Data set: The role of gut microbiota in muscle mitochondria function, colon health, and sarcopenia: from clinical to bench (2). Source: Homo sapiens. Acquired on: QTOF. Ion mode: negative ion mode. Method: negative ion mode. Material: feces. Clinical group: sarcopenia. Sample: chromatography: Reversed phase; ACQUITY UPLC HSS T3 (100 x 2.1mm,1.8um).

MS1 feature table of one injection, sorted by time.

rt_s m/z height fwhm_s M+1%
364 311.998 4.2e2 15 -
364 363.941 3.3e2 8 -
365 459.238 9.5e2 2 -
366 421.257 5.0e2 2 -
366 495.331 3.9e2 2 -
367 257.082 7.2e2 3 -
368 371.188 7.2e2 4 -
368 253.827 4.4e2 12 -
368 981.016 3.0e2 19 -
368 172.883 2.9e2 3 -
368 145.864 2.8e2 6 -
369 451.269 5.5e2 3 -
369 529.866 2.7e2 3 -
369 393.276 3.9e2 7 -
370 181.938 2.7e2 8 -
370 299.004 2.2e2 4 -
370 470.275 6.8e2 3 -
370 197.930 4.0e2 24 -
370 176.987 2.7e2 3 -
371 315.127 3.2e2 7 -
372 473.241 3.5e2 3 -
372 143.991 3.4e2 11 -
373 515.227 5.8e2 3 -
374 487.235 9.3e2 12 -
374 316.134 4.9e2 32 -
374 159.045 5.3e2 4 -
374 253.144 4.7e2 2 -
375 620.077 9.3e2 3 -
375 622.076 8.8e2 3 -
375 557.205 5.9e2 3 -
375 544.215 5.6e2 2 -
375 573.230 5.1e2 2 -
375 584.100 4.9e2 3 -
375 204.030 4.2e2 2 -
375 541.240 2.8e2 2 -
375 364.938 2.5e2 4 -
375 315.133 3.5e2 3 -
375 499.917 2.6e2 6 -
376 333.170 5.3e2 2 -
376 279.159 5.0e2 3 -
376 371.189 4.8e2 4 -
376 290.142 3.8e2 2 -
376 363.941 2.9e2 7 -
377 493.199 6.6e2 5 -
377 158.847 3.7e2 7 -
377 125.874 3.3e2 4 -
377 493.292 2.6e2 13 -
378 520.217 7.2e2 4 -
378 421.154 4.2e2 2 -
379 468.259 9.8e2 3 -
379 427.179 7.4e2 3 -
379 811.533 6.9e2 2 -
379 463.221 5.9e2 3 -
379 487.264 4.7e2 4 -
379 490.241 4.6e2 4 -
379 530.128 3.6e2 2 -
379 525.212 4.1e2 2 -
380 241.144 5.5e2 39 -
380 224.826 5.3e2 118 -
381 415.214 3.9e2 4 -
381 465.284 1.0e3 3 -
382 329.232 2.9e2 5 -
383 183.140 2.8e2 3 -
383 94.981 2.6e2 4 -
384 218.006 3.1e2 12 -
384 261.813 2.8e2 5 -
384 182.930 3.0e2 7 -
385 143.991 4.1e2 29 -
386 556.217 3.9e2 3 -
387 493.224 6.5e2 4 -
387 222.830 5.2e2 4 -
387 125.874 3.5e2 9 -
387 254.949 3.0e2 9 -
387 176.983 2.7e2 4 -
387 206.974 2.8e2 5 -
387 168.914 2.7e2 4 -
388 198.907 7.7e2 67 -
388 955.968 4.7e2 446 -
388 241.793 3.3e2 28 -
389 141.128 8.8e2 41 -
389 195.933 1.0e3 91 -
389 587.286 4.6e2 6 -
389 173.013 4.2e2 98 -
390 589.300 5.5e2 4 -
390 415.215 4.2e2 3 -
390 329.233 7.7e2 3 -
390 255.159 3.0e2 3 -
391 520.909 3.0e2 7 -
391 290.142 3.0e2 2 -
391 119.037 2.4e2 5 -
392 158.847 3.3e2 4 -
392 565.281 3.8e2 2 -
393 446.290 1.1e3 3 -
393 200.904 3.2e2 5 -
394 326.013 2.4e2 5 -
395 197.117 4.1e2 3 -
396 467.298 6.3e2 3 -
396 407.279 4.5e2 2 -
396 182.930 3.0e2 8 -
397 397.204 5.8e2 6 -
397 222.832 4.9e2 15 -
397 168.914 2.7e2 6 -
398 283.151 3.5e2 2 -
398 553.319 3.1e2 5 -
398 197.930 3.8e2 20 -
399 451.269 8.7e2 3 -
399 449.289 3.7e2 2 -
399 981.013 3.0e2 4 -
400 405.263 5.2e2 4 -
400 270.974 4.4e2 8 -
400 218.006 3.3e2 7 -
400 520.908 3.3e2 13 -
400 532.180 3.4e2 2 -
401 224.029 8.8e2 3 -
401 473.302 6.4e2 3 -
401 473.243 8.0e2 4 -
401 225.026 5.9e2 2 -
402 407.279 9.9e2 3 -
403 243.160 5.2e2 3 -
403 222.831 5.0e2 24 -
403 177.845 3.9e2 18 -
403 110.984 3.6e2 4 -
404 375.184 5.9e2 7 -
404 283.152 3.2e2 6 -
404 363.941 3.5e2 33 -
405 299.005 2.4e2 2 -
406 529.866 2.9e2 5 -
406 417.321 9.3e2 65 -
406 286.127 3.3e2 7 -
407 504.222 9.8e2 3 -
407 260.945 2.7e2 3 -
408 316.134 3.6e2 4 -
408 206.975 3.6e2 4 -
408 240.924 3.3e2 3 -
409 399.148 5.5e2 4 -
409 185.118 3.4e2 4 -
409 179.841 3.0e2 3 -
409 529.866 2.8e2 6 -
410 634.888 2.5e2 2 -
411 511.271 3.3e2 4 -
411 199.902 5.3e2 30 -
411 260.946 4.7e2 2 -
412 393.277 5.6e2 34 -
412 191.858 3.0e2 7 -
412 334.092 8.9e2 2 -
412 288.099 4.7e2 3 -
412 227.129 3.2e2 3 -
413 520.326 5.7e2 2 -
413 570.117 1.0e3 3 -
413 405.263 9.6e2 3 -
413 568.119 9.6e2 3 -
413 465.237 8.7e2 4 -
413 527.228 6.0e2 3 -
413 503.266 5.1e2 2 -
413 837.548 5.0e2 2 -
413 799.570 4.9e2 2 -
413 544.200 3.0e2 2 -
414 489.281 8.3e2 4 -
414 369.173 5.0e2 4 -
414 532.143 4.9e2 2 -
414 468.258 4.4e2 2 -
414 467.235 4.1e2 3 -
414 505.249 3.8e2 2 -
414 451.305 3.0e2 2 -
414 364.938 3.0e2 6 -
414 335.186 1.1e3 3 -
414 877.509 7.9e2 3 62
414 311.186 6.4e2 2 -
414 427.261 6.2e2 4 -
415 554.202 5.1e2 4 -
415 491.207 6.0e2 5 -
415 499.916 2.7e2 8 -
416 270.974 3.5e2 13 -
416 158.939 3.5e2 10 -
416 258.819 2.8e2 3 -
417 533.282 3.0e2 2 -
418 511.301 1.1e3 3 -
420 143.991 2.8e2 6 -
420 485.290 9.4e2 4 -
420 285.077 5.7e2 3 -
420 256.822 3.8e2 17 -
420 200.904 2.8e2 5 -
421 493.222 8.4e2 5 -
421 209.904 3.5e2 3 -
421 240.924 2.7e2 5 -
421 556.218 6.2e2 5 -
422 405.263 5.3e2 3 -
422 157.089 2.6e2 2 -
422 239.165 9.5e2 4 -
422 279.158 7.6e2 3 -
422 316.134 3.0e2 7 -
422 981.016 2.9e2 4 -
423 255.159 2.9e2 3 -
423 155.144 7.7e2 43 -
423 315.253 6.4e2 2 -
424 498.288 9.9e2 4 -
424 313.237 3.1e2 2 -
424 269.175 2.3e2 5 -
424 473.287 7.3e2 3 -
424 410.230 4.6e2 5 -
424 511.233 3.6e2 2 -
424 135.895 3.4e2 4 -
425 554.122 9.2e2 3 -
425 552.124 8.6e2 3 -
425 476.261 7.5e2 3 -
425 449.242 6.8e2 3 -
425 487.271 5.7e2 3 -
425 539.243 3.0e2 2 -
427 327.217 4.8e2 3 -
427 197.930 2.9e2 7 -
428 185.118 3.0e2 3 -
428 258.819 2.9e2 5 -
428 182.930 3.9e2 23 -
428 217.850 2.6e2 5 -
429 593.331 5.6e2 4 -
429 100.927 2.9e2 8 -
429 511.301 4.4e2 3 -
429 78.959 3.2e2 9 -
430 410.230 6.1e2 3 -
430 153.868 5.0e2 18 -
430 155.865 3.5e2 9 -
431 222.830 4.7e2 21 -
431 101.002 3.4e2 9 -
431 299.005 3.2e2 5 -
431 423.250 2.7e2 11 -
432 189.860 2.9e2 4 -
432 393.277 5.7e2 13 -
432 119.947 4.9e2 42 -
432 267.122 3.9e2 2 -
433 427.259 3.8e2 3 -
434 467.277 5.5e2 71 -
434 425.246 3.8e2 3 -
434 552.107 3.7e2 2 -
435 634.888 3.0e2 18 -
436 256.821 2.9e2 6 -
437 194.956 3.4e2 21 -
438 359.189 5.6e2 7 -
438 143.991 3.6e2 14 -
438 768.862 3.0e2 11 -
439 199.902 6.6e2 21 -
439 297.167 3.0e2 9 -
439 650.864 2.6e2 5 -
439 770.861 2.6e2 4 -
440 101.002 4.2e2 8 -
440 200.905 2.6e2 9 -
441 240.924 3.8e2 12 -
441 197.764 4.1e2 5 -
441 173.013 3.8e2 19 -
442 143.991 3.1e2 5 -
442 116.973 2.4e2 3 -
442 189.861 3.6e2 8 -
442 193.815 3.2e2 4 -
443 145.865 5.1e2 121 -
443 389.268 4.0e2 3 -
443 224.826 3.5e2 21 -
443 423.250 3.7e2 7 -
443 393.275 3.0e2 3 -
444 247.893 3.7e2 14 -
444 197.930 3.1e2 7 -
445 293.174 2.8e2 3 -
445 172.884 6.1e2 28 -
445 269.248 3.2e2 10 -
446 512.268 8.2e2 7 39
446 255.630 7.1e2 8 -
447 359.188 3.7e2 3 -
447 487.271 4.6e2 3 -
447 511.233 3.9e2 2 -
447 193.816 3.8e2 3 -
447 549.272 3.3e2 2 -
447 474.291 3.0e2 2 -
447 451.240 2.9e2 2 -
448 768.862 2.8e2 2 -
449 451.304 6.6e2 3 -
450 270.974 4.9e2 72 -
450 474.245 3.5e2 2 -
450 425.246 9.4e2 5 -
450 143.991 3.4e2 4 -
450 277.768 2.6e2 2 -
451 211.000 7.7e2 141 -
451 553.318 3.8e2 7 -
451 436.246 1.1e3 3 -
452 529.866 3.0e2 20 -
453 473.287 1.1e3 4 -
453 449.243 9.0e2 5 -
453 516.148 5.4e2 3 -
453 573.193 5.0e2 8 -
453 197.963 3.4e2 4 -
453 511.233 4.5e2 2 -
453 555.221 3.7e2 2 -
454 766.535 5.7e2 2 -
454 552.247 3.0e2 3 -
454 488.236 1.1e3 4 -
454 102.923 3.1e2 10 -
455 499.330 4.6e2 2 -
455 173.013 3.0e2 9 -
455 78.959 2.9e2 4 -
456 195.139 5.3e2 3 -
456 211.946 1.0e3 4 -
456 511.271 3.3e2 2 -
457 143.991 2.8e2 2 -
457 218.006 2.8e2 5 -
458 227.201 5.6e2 2 -
459 169.159 6.6e2 42 -
459 509.218 6.0e2 3 -
459 552.107 5.1e2 3 -
459 896.491 4.7e2 2 -
459 141.867 3.0e2 6 -
459 132.900 3.0e2 4 -
459 97.932 2.9e2 6 -
459 193.815 2.5e2 4 -
459 241.793 8.3e2 31 -
459 485.256 6.5e2 3 -
459 571.176 5.9e2 4 -
459 447.228 5.4e2 3 -
460 556.217 7.0e2 6 -
460 427.242 6.5e2 3 -
460 572.183 5.0e2 5 -
460 550.109 4.9e2 3 -
461 569.207 3.0e2 3 -
461 197.963 2.9e2 10 -
461 501.320 3.2e2 3 -
463 770.862 2.6e2 3 -
464 59.015 1.1e3 11 -
464 451.169 3.3e2 3 -
465 499.330 7.3e2 3 -
465 436.246 6.3e2 3 -
465 472.312 5.1e2 2 -
465 423.249 3.1e2 11 -
465 500.335 5.3e2 2 -
466 650.865 2.8e2 5 -
467 218.876 8.7e2 46 -
467 171.104 3.3e2 12 -
467 240.924 2.9e2 5 -
468 170.887 8.2e2 117 -
468 447.311 6.4e2 4 -
468 193.815 3.2e2 4 -
468 197.929 2.8e2 9 -
468 387.253 9.8e2 3 -
468 438.261 8.1e2 3 -
468 420.251 6.5e2 3 -
468 182.930 3.7e2 15 -
469 173.013 3.4e2 12 -
469 311.223 2.8e2 2 -
470 201.834 3.1e2 8 -
470 349.214 3.2e2 2 -
470 172.142 3.1e2 8 -
471 224.826 2.8e2 6 -
471 201.025 6.7e2 147 -
471 222.829 2.9e2 9 -
472 206.975 3.0e2 5 -
472 247.892 5.2e2 23 -
472 260.946 3.7e2 3 -
472 189.860 3.1e2 15 -
473 178.834 3.7e2 19 -
474 199.902 7.4e2 24 -
474 119.947 4.8e2 27 -
474 117.020 4.6e2 35 -
475 230.184 7.6e2 23 -
475 983.989 4.3e2 142 -
475 243.790 5.3e2 44 -
475 500.912 3.1e2 4 -
476 171.103 3.4e2 6 -
476 143.991 3.3e2 28 -
476 194.956 3.1e2 13 -
477 193.816 3.3e2 6 -
477 515.303 3.8e2 5 -
478 279.767 3.4e2 24 -
478 981.015 2.5e2 3 -
479 132.900 3.2e2 6 -
480 523.238 1.1e3 6 -
480 241.216 9.9e2 5 -
480 877.528 7.8e2 2 50
480 496.219 5.1e2 5 -
480 536.229 4.5e2 3 -
480 102.924 3.4e2 13 -
480 453.230 7.2e2 6 -
480 183.175 5.9e2 45 -
480 520.266 3.8e2 3 -
482 185.117 2.4e2 5 -
483 650.865 3.3e2 9 -
483 98.957 2.9e2 7 -
483 101.002 4.0e2 49 -
483 78.959 3.3e2 7 -
483 255.196 2.9e2 6 -
484 493.292 6.2e2 129 -
484 160.935 3.3e2 8 -
484 173.013 3.0e2 7 -
484 201.904 4.3e2 33 -
484 197.962 3.3e2 22 -
484 191.857 3.0e2 7 -
487 473.287 5.7e2 3 -
487 407.326 4.4e2 2 -
487 476.263 5.6e2 3 -
487 449.243 5.5e2 2 -
487 552.126 4.6e2 2 -
487 495.367 4.5e2 3 -
487 487.272 4.2e2 3 -
487 471.324 4.2e2 2 -
487 554.123 4.1e2 2 -
488 499.308 3.4e2 9 -
